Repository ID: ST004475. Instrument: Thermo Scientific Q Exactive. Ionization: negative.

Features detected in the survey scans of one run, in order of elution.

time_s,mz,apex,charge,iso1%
531,100.926,6.0e4,-,-
532,613.140,8.1e4,1,33
532,300.049,4.6e4,-,-
532,140.963,3.0e5,1,5
533,141.071,2.9e5,-,-
534,252.486,5.3e4,-,-
534,132.982,4.3e4,-,-
535,129.019,3.0e5,1,9
535,83.001,4.5e4,-,-
535,217.108,4.3e4,-,-
536,587.030,3.4e4,-,-
537,571.068,2.7e5,1,10
537,565.047,2.6e5,1,21
537,568.057,9.3e4,1,29
537,570.064,3.1e4,-,-
537,593.050,3.5e4,-,-
539,165.019,2.2e5,-,-
539,141.071,2.2e5,-,-
539,140.964,2.1e5,-,-
540,217.108,3.1e4,-,-
542,205.072,1.4e5,-,-
542,203.056,7.7e4,-,-
542,198.954,6.3e4,-,-
543,280.957,4.9e4,-,-
544,161.045,2.4e5,-,-
544,83.001,3.8e4,-,-
545,131.035,2.3e5,1,6
545,98.972,2.3e5,-,-
545,96.976,2.2e5,-,-
545,173.045,1.4e5,-,-
545,191.056,8.9e4,-,-
545,189.040,8.4e4,-,-
545,156.997,5.1e4,-,-
545,410.563,4.7e4,-,-
545,297.107,4.5e4,-,-
546,304.061,5.6e4,-,-
547,140.963,2.0e5,-,-
547,123.027,3.9e4,-,-
547,354.061,3.8e4,-,-
549,175.025,1.3e5,-,-
549,157.014,3.2e4,-,-
549,205.035,1.3e5,-,-
549,177.040,7.7e4,-,-
549,356.103,3.1e4,-,-
551,156.895,4.3e4,-,-
551,96.977,3.5e4,-,-
551,238.870,5.5e4,-,-
551,237.871,5.2e4,-,-
551,234.872,4.9e4,-,-
551,159.894,4.6e4,-,-
551,168.043,4.5e4,-,-
552,166.975,2.9e5,-,-
552,240.871,7.9e4,-,-
552,160.893,5.2e4,-,-
552,235.046,4.6e4,-,-
552,239.871,3.4e4,-,-
553,448.004,1.1e5,-,-
553,162.893,6.3e4,-,-
553,124.905,3.6e4,-,-
553,259.022,3.5e4,-,-
553,140.964,1.7e5,-,-
553,161.894,3.1e4,-,-
554,140.963,2.0e5,-,-
554,76.970,6.7e4,-,-
554,148.033,4.6e4,-,-
554,242.873,3.4e4,-,-
557,141.071,2.0e5,-,-
557,505.978,1.7e5,-,-
557,580.030,6.3e4,1,37
557,252.987,5.7e4,-,-
557,164.021,4.6e4,-,-
557,83.049,4.4e4,-,-
557,292.020,3.7e4,-,-
558,289.010,1.3e5,-,-
558,601.008,3.7e4,-,-
558,156.998,7.9e4,-,-
559,161.936,7.5e4,-,-
559,322.044,4.5e4,-,-
560,159.939,3.2e5,-,-
560,289.512,3.2e4,-,-
561,136.892,2.2e5,-,-
561,100.926,5.4e4,-,-
561,161.914,1.4e5,-,-
561,338.066,1.3e5,-,-
561,236.953,1.3e5,-,-
561,192.911,1.0e5,-,-
561,118.927,9.8e4,-,-
561,135.895,7.3e4,-,-
561,156.944,6.8e4,-,-
561,142.925,6.5e4,-,-
561,282.958,4.9e4,-,-
561,132.924,4.5e4,-,-
561,496.108,3.5e4,-,-
562,195.906,3.1e5,1,8
562,115.921,1.8e5,-,-
562,171.910,9.1e4,-,-
562,209.030,3.4e4,-,-
562,132.900,3.3e4,-,-
563,96.939,3.7e5,-,-
563,216.854,2.1e5,-,-
563,140.963,2.0e5,-,-
563,114.934,1.9e5,-,-
563,173.009,1.5e5,-,-
563,293.997,1.5e5,-,-
563,337.040,9.6e4,-,-
563,291.969,4.3e4,-,-
563,295.993,3.5e4,-,-
563,252.924,3.2e4,-,-
563,196.976,2.6e5,-,-
563,410.563,1.4e5,2,29
563,174.934,6.6e4,-,-
563,296.056,6.0e4,-,-
563,152.986,5.6e4,-,-
563,210.992,5.1e4,-,-
563,217.854,4.8e4,-,-
563,272.883,4.4e4,-,-
563,118.933,3.2e4,-,-
564,217.016,9.5e4,-,-
564,174.988,6.8e4,-,-
564,161.009,5.4e4,-,-
564,274.872,1.6e5,-,-
564,290.945,3.9e4,-,-
565,78.981,2.5e5,-,-
565,269.910,1.7e5,1,10
565,266.900,1.5e5,-,-
565,265.042,1.1e5,-,-
565,285.972,9.0e4,-,-
565,184.955,5.2e4,-,-
565,267.952,3.5e4,-,-
565,284.911,1.5e5,-,-
565,296.820,1.5e5,-,-
565,226.830,3.6e4,-,-
565,163.025,3.5e4,-,-
565,262.032,3.1e4,-,-
566,287.921,2.1e5,1,12
566,140.964,1.6e5,-,-
566,285.963,6.9e4,-,-
566,186.965,6.4e4,-,-
566,523.998,3.1e4,-,-
567,362.051,4.9e4,-,-
567,282.953,4.7e4,-,-
567,141.070,1.8e5,-,-
567,179.884,6.4e4,-,-
567,176.926,5.1e4,-,-
567,500.971,4.2e4,-,-
567,114.020,4.1e4,-,-
567,297.820,3.9e4,-,-
567,180.900,3.1e4,-,-
568,194.900,2.9e5,-,-
568,198.893,1.5e5,-,-
568,282.962,6.7e4,-,-
568,116.983,4.5e4,-,-
568,220.943,3.2e4,-,-
568,78.936,3.5e5,-,-
568,176.890,4.0e4,-,-
569,140.963,1.7e5,-,-
569,194.858,7.1e4,-,-
569,254.959,6.9e4,-,-
569,190.935,6.7e4,-,-
569,196.806,5.1e4,-,-
569,294.927,4.6e4,-,-
569,176.860,4.0e4,-,-
569,232.902,3.9e4,-,-
569,139.980,3.5e4,-,-
570,140.977,1.1e5,-,-
570,202.932,4.2e4,-,-
570,219.012,3.3e4,-,-
570,97.959,3.3e4,-,-
570,390.900,2.4e5,-,-
570,198.918,2.3e5,-,-
570,296.982,1.8e5,1,12
570,97.974,9.2e4,-,-
570,280.909,5.1e4,-,-
570,138.971,4.9e4,-,-
570,512.822,4.7e4,-,-
570,586.853,3.0e4,-,-
570,644.907,3.0e4,-,-
571,412.882,2.9e5,-,-
571,334.879,1.5e5,-,-
571,236.903,1.1e5,-,-
571,510.858,9.8e4,-,-
571,425.081,8.7e4,-,-
571,156.998,8.2e4,-,-
571,630.817,3.4e4,-,-
571,98.956,1.6e5,-,-
571,175.946,5.0e4,-,-
571,114.020,4.8e4,-,-
571,414.846,3.4e4,-,-
571,312.172,3.3e4,-,-
572,488.877,8.6e4,-,-
572,289.115,5.2e4,-,-
572,398.886,4.3e4,-,-
572,295.986,4.1e4,-,-
573,608.836,4.2e4,-,-
573,105.955,3.6e4,-,-
573,326.187,3.3e4,-,-
574,78.936,3.1e5,-,-
574,194.860,6.3e4,-,-
574,532.840,6.1e4,-,-
574,352.890,4.9e4,-,-
574,196.806,3.2e4,-,-
574,458.853,4.4e4,-,-
574,176.943,4.2e4,-,-
574,409.145,3.1e4,-,-
575,78.981,2.5e5,-,-
575,194.927,9.0e4,-,-
575,434.864,6.0e4,-,-
575,198.983,4.7e4,-,-
576,254.913,3.3e5,-,-
576,211.001,5.0e4,-,-
578,140.963,1.8e5,-,-
578,174.937,3.1e4,-,-
580,175.025,9.5e4,-,-
580,300.001,3.3e4,-,-
580,292.020,1.3e5,-,-
580,113.025,1.3e5,-,-
581,582.037,2.8e5,1,24
581,156.998,7.6e4,-,-
581,403.998,5.2e4,-,-
581,290.515,5.0e4,-,-
581,323.028,4.8e4,-,-
581,601.009,3.8e4,-,-
581,363.019,3.0e4,-,-
581,265.042,2.5e5,-,-
581,140.964,1.7e5,-,-
581,262.032,5.6e4,-,-
581,378.886,3.4e4,-,-
583,259.022,1.0e5,-,-
583,83.049,4.3e4,-,-
584,195.033,5.8e4,-,-
584,165.040,3.9e4,-,-
585,191.104,5.7e4,-,-
585,190.936,4.5e4,-,-
585,180.033,3.4e4,-,-
586,141.070,1.6e5,-,-
586,78.981,1.6e5,-,-
586,140.963,1.4e5,-,-
586,78.936,1.3e5,-,-
586,263.475,1.0e5,-,-
586,293.486,4.8e4,-,-
586,314.880,3.8e4,-,-
586,312.464,3.6e4,-,-
586,252.491,1.9e5,-,-
586,603.965,1.4e5,1,13
586,625.947,9.8e4,-,-
586,156.998,8.0e4,-,-
586,587.979,4.6e4,-,-
587,527.970,1.7e5,-,-
587,337.040,4.1e4,-,-
587,95.976,3.8e4,-,-
588,194.030,2.1e5,-,-
588,370.978,1.0e5,-,-
588,190.935,5.6e4,-,-
588,505.624,3.3e4,-,-
589,135.051,3.2e4,-,-
590,276.012,4.3e4,-,-
590,279.022,1.1e5,-,-
591,97.000,3.4e5,-,-
591,402.011,9.0e4,-,-
593,96.939,3.5e5,-,-
594,294.993,2.4e5,-,-
594,140.963,1.4e5,-,-
594,78.936,9.2e4,-,-
594,195.033,4.8e4,-,-
595,156.998,9.1e4,-,-
595,336.887,8.8e4,-,-
595,164.021,6.6e4,-,-
595,298.931,5.2e4,-,-
595,114.020,4.7e4,-,-
595,190.936,4.7e4,-,-
596,191.104,5.3e4,-,-
596,105.955,3.9e4,-,-
596,652.171,3.2e4,-,-
597,156.998,7.8e4,-,-
597,293.997,6.1e4,-,-
598,96.939,2.7e5,-,-
598,159.965,2.5e5,-,-
599,114.020,3.9e4,-,-
600,156.998,9.3e4,-,-
601,141.070,1.9e5,-,-
602,140.963,1.9e5,-,-
603,179.038,1.8e5,-,-
603,667.064,1.3e5,-,-
603,333.028,1.1e5,-,-
603,378.012,8.5e4,-,-
603,669.059,6.9e4,1,25
603,234.914,3.1e4,-,-
604,305.069,3.2e5,2,22
604,167.973,4.9e4,-,-
604,475.989,3.3e4,-,-
604,281.039,4.4e4,-,-
605,334.026,6.1e4,-,-
605,168.112,4.9e4,-,-
605,668.067,3.3e4,-,-
605,165.040,3.2e4,-,-
606,170.047,4.1e4,-,-
606,333.530,3.1e4,-,-
606,236.953,4.0e4,-,-
607,324.083,7.3e4,-,-
607,190.936,5.2e4,-,-
607,114.020,4.3e4,-,-
607,387.117,3.5e4,-,-
608,97.000,2.0e5,-,-
608,442.017,7.7e4,-,-
609,122.985,2.0e5,-,-
609,169.046,1.9e5,-,-
609,259.022,6.7e4,-,-
609,425.146,6.0e4,-,-
610,96.939,2.0e5,-,-
610,156.998,8.7e4,-,-
610,195.906,6.7e4,-,-
610,399.994,5.0e4,-,-
611,96.960,3.6e5,-,-
611,140.964,1.9e5,-,-
611,252.924,4.7e4,-,-
612,240.977,3.8e4,-,-
612,83.001,3.7e4,-,-
613,105.955,3.0e4,-,-
614,402.995,1.3e5,-,-
614,168.113,4.3e4,-,-
614,227.070,4.1e4,-,-
614,362.039,6.4e4,-,-
614,242.200,5.4e4,-,-
614,191.104,4.5e4,-,-
615,141.071,2.0e5,-,-
615,132.086,9.6e4,-,-
615,83.049,4.5e4,-,-
615,213.086,4.0e4,-,-
615,155.063,3.1e4,-,-
616,156.998,8.6e4,-,-
617,141.071,1.6e5,-,-
617,97.001,1.4e5,-,-
617,242.202,4.0e4,-,-
618,140.964,2.0e5,-,-
620,96.960,3.1e5,-,-
623,179.038,1.9e5,-,-
624,140.963,1.9e5,-,-
624,156.998,9.0e4,-,-
628,535.084,6.9e4,2,56
628,652.171,5.6e4,-,-
628,105.955,3.1e4,-,-
632,333.530,3.4e4,-,-
633,78.936,4.4e4,-,-
634,96.939,1.2e5,-,-
634,83.001,4.5e4,-,-
634,154.940,3.1e4,-,-
634,334.026,1.3e5,2,27
634,764.050,3.5e4,-,-
634,620.020,3.2e4,-,-
635,667.064,3.5e5,1,23
635,333.029,3.0e5,-,-
635,306.067,7.3e4,-,-
635,333.531,4.9e4,-,-
635,104.021,4.9e4,-,-
635,179.056,4.0e4,-,-
636,141.071,1.8e5,-,-
636,105.955,4.1e4,-,-
636,613.139,9.2e4,-,-
637,305.570,1.4e5,-,-
637,633.126,7.9e4,1,22
637,670.063,3.9e4,-,-
638,306.040,4.0e4,-,-
639,140.963,1.9e5,-,-
639,177.077,4.1e4,-,-
640,156.998,9.3e4,-,-
640,481.977,5.2e4,-,-
640,78.937,3.5e4,-,-
641,105.017,1.0e5,-,-
641,97.000,9.8e4,-,-
641,79.957,6.0e4,-,-
642,141.071,1.9e5,-,-
642,105.955,3.1e4,-,-
644,179.038,1.9e5,-,-
644,423.030,9.7e4,1,16
644,156.998,8.9e4,-,-
644,78.982,3.2e4,-,-
645,140.963,1.9e5,-,-
645,96.939,9.4e4,-,-
651,141.071,1.7e5,-,-
653,140.963,1.9e5,-,-
653,156.998,7.7e4,-,-
654,97.000,7.7e4,-,-
656,156.998,9.2e4,-,-
656,83.001,3.8e4,-,-
659,141.071,1.9e5,-,-
660,442.017,3.1e4,-,-
662,535.585,6.3e4,-,-
662,521.983,3.6e4,-,-
664,535.084,1.9e5,1,11
666,96.939,6.7e4,-,-
668,140.963,1.8e5,-,-
672,145.042,4.6e4,-,-
673,146.102,2.8e5,-,-
673,227.101,1.6e5,-,-
673,145.154,5.0e4,-,-
674,156.998,9.0e4,-,-
674,96.939,5.5e4,-,-
675,265.057,6.0e4,-,-
675,141.071,1.6e5,-,-
677,241.086,3.9e4,-,-
